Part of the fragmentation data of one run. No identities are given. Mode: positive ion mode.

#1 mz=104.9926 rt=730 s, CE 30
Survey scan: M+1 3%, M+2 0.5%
52.0801 (88); 53.2046 (92); 55.8920 (74); 61.4179 (89); 69.6752 (83)
75.3064 (89); 75.6028 (89); 77.1936 (87); 77.8400 (100); 80.5066 (90)
80.8587 (80); 83.3228 (91)

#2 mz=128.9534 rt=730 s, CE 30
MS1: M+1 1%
56.0411 (1); 62.9824 (15); 80.0517 (1); 83.0609 (1); 84.9641 (1)
128.9536 (100)

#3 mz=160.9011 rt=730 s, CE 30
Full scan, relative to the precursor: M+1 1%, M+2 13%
78.9562 (3); 160.9012 (100)

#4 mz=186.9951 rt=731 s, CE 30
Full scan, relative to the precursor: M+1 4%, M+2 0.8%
104.9927 (100)

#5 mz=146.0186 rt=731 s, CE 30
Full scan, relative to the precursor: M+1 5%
58.9251 (41); 87.0444 (100); 101.0779 (48); 107.1054 (41); 127.9378 (53)
135.0666 (44)

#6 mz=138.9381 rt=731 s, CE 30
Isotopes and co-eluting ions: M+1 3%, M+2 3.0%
54.0031 (89); 94.0957 (100); 98.8914 (100)

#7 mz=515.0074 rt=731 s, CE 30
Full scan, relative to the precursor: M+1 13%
104.9926 (40); 186.9953 (100); 268.9981 (26)

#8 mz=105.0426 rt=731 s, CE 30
78.8833 (100); 84.7858 (87)

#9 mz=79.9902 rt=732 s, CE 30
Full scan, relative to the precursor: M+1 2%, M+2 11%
58.3433 (100); 60.7910 (98)

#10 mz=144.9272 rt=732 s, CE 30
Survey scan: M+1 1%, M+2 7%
52.9604 (5); 60.9785 (5); 130.9342 (5); 144.9272 (100)

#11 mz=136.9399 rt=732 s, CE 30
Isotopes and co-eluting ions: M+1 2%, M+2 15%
51.5374 (74); 55.3338 (70); 59.6879 (76); 67.5503 (71); 73.3005 (73)
83.4161 (74); 90.8394 (77); 102.5680 (79); 105.6841 (100); 116.9375 (84)
123.2285 (75); 124.4478 (84)

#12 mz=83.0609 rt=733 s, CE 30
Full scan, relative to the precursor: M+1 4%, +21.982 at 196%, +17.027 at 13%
54.0487 (1); 54.9942 (1); 55.0296 (2); 55.0549 (1); 56.0502 (3)
65.9125 (1); 83.0609 (100)

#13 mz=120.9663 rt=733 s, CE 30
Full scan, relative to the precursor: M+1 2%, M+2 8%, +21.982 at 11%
50.2002 (83); 55.6983 (92); 59.8867 (82); 62.0293 (76); 78.1468 (100)
88.5608 (100); 117.4626 (94); 118.3775 (84)

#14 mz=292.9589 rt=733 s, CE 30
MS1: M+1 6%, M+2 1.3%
128.9536 (100)

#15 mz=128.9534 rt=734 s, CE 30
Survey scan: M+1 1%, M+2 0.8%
52.9985 (1); 61.8947 (1); 62.9823 (15); 128.9535 (100)

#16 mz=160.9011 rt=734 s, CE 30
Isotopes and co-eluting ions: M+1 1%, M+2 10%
78.9562 (4); 160.9012 (100)

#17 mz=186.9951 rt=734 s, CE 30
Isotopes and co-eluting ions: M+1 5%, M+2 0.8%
104.9926 (100)

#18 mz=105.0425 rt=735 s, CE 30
59.8084 (87); 61.7300 (77); 63.8209 (88); 77.1049 (82); 78.2660 (85)
97.3441 (100)

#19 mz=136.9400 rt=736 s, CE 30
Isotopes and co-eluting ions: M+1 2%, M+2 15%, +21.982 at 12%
50.0350 (100); 66.0287 (90)

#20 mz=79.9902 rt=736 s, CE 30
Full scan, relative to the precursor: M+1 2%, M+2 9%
51.4736 (62); 53.0392 (100); 54.1367 (56); 54.5438 (53); 56.7989 (62)
64.3318 (69); 76.5565 (70)

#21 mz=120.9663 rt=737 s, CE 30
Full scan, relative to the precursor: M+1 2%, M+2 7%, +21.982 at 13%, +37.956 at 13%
55.4180 (95); 60.2821 (99); 65.1221 (82); 65.3154 (100); 66.3588 (81)
73.7522 (94); 81.5170 (83); 81.8440 (85); 88.4864 (92)

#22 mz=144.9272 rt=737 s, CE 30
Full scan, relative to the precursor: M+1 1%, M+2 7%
58.8060 (5); 62.9838 (5); 74.1205 (6); 77.9669 (5); 84.6793 (5)
142.6795 (5); 144.9273 (100)

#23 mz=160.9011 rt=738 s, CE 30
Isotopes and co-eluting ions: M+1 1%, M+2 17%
78.9562 (2); 160.9012 (100)

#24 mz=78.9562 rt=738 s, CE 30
50.9426 (3); 58.0862 (3); 61.0113 (8); 63.9983 (15); 68.0100 (3)
68.4687 (3); 78.9562 (100)

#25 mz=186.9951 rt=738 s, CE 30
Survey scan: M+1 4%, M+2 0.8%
104.9926 (100)

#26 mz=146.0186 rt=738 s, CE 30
56.0037 (6); 60.0814 (44); 87.0445 (100); 113.9074 (7)

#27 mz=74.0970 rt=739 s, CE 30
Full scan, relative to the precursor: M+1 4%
56.0501 (26); 57.0341 (11); 58.0657 (1); 59.0735 (1); 70.0656 (2)
74.0970 (100)

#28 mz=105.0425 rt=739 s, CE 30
52.9083 (100); 61.0847 (92); 62.9397 (87); 76.0903 (86)

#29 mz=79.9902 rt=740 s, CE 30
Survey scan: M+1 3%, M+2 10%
53.0392 (100); 63.2114 (37); 72.3569 (31)

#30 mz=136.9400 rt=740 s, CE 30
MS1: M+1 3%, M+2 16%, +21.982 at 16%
96.8769 (100); 108.8535 (88); 133.1062 (87)

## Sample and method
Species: Mus musculus
Instrument: Thermo Q Exactive HF-X Orbitrap
Method: HILIC positive mode
Genotype: wild type
Material: Liver
Treatment: fed (control)
Extract: acetonitrile/methanol/water 4/4/2
Sample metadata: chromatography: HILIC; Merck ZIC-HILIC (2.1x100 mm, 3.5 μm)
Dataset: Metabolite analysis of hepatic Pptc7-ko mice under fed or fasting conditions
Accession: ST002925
